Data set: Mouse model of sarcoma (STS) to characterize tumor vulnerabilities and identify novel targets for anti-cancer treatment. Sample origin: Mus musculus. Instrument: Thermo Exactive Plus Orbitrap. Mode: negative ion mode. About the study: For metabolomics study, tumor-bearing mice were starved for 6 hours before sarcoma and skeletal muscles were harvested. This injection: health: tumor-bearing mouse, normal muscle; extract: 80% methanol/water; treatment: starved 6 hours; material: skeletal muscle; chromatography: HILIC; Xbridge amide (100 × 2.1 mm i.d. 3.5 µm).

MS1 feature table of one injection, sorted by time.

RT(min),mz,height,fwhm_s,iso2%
3.60,193.036,1.4e4,14,-
3.60,404.193,1.3e4,5,-
3.60,131.024,1.1e4,11,-
3.60,306.040,6.9e3,8,-
3.62,147.066,1.8e5,18,-
3.62,187.072,1.3e5,20,-
3.62,328.046,1.2e5,15,-
3.62,305.045,1.1e5,18,-
3.62,287.052,9.7e4,17,-
3.62,165.005,9.6e4,20,-
3.62,290.020,8.4e4,18,-
3.62,102.020,8.1e4,17,-
3.62,159.066,4.1e4,20,-
3.62,139.026,4.1e4,11,-
3.62,247.014,3.8e4,27,-
3.62,199.023,3.4e4,10,-
3.62,322.115,3.4e4,20,-
3.62,278.115,2.8e4,17,-
3.62,246.110,2.8e4,11,-
3.62,159.030,2.8e4,23,-
3.62,142.051,2.7e4,20,-
3.62,171.041,2.2e4,8,-
3.62,149.987,2.2e4,13,-
3.62,165.019,2.1e4,19,-
3.62,242.034,1.8e4,6,-
3.62,176.057,1.5e4,13,-
3.62,272.994,1.4e4,10,-
3.62,268.044,1.3e4,14,-
3.62,201.088,1.3e4,11,-
3.62,203.093,6.5e3,8,-
3.62,188.936,6.0e3,13,-
3.65,145.014,2.4e5,29,-
3.65,75.009,2.3e5,15,-
3.65,161.046,1.4e5,23,-
3.65,143.108,1.4e5,24,-
3.65,225.055,9.1e4,14,-
3.65,201.124,7.9e4,18,-
3.65,163.061,7.1e4,19,-
3.65,231.135,6.8e4,19,-
3.65,113.025,6.6e4,46,-
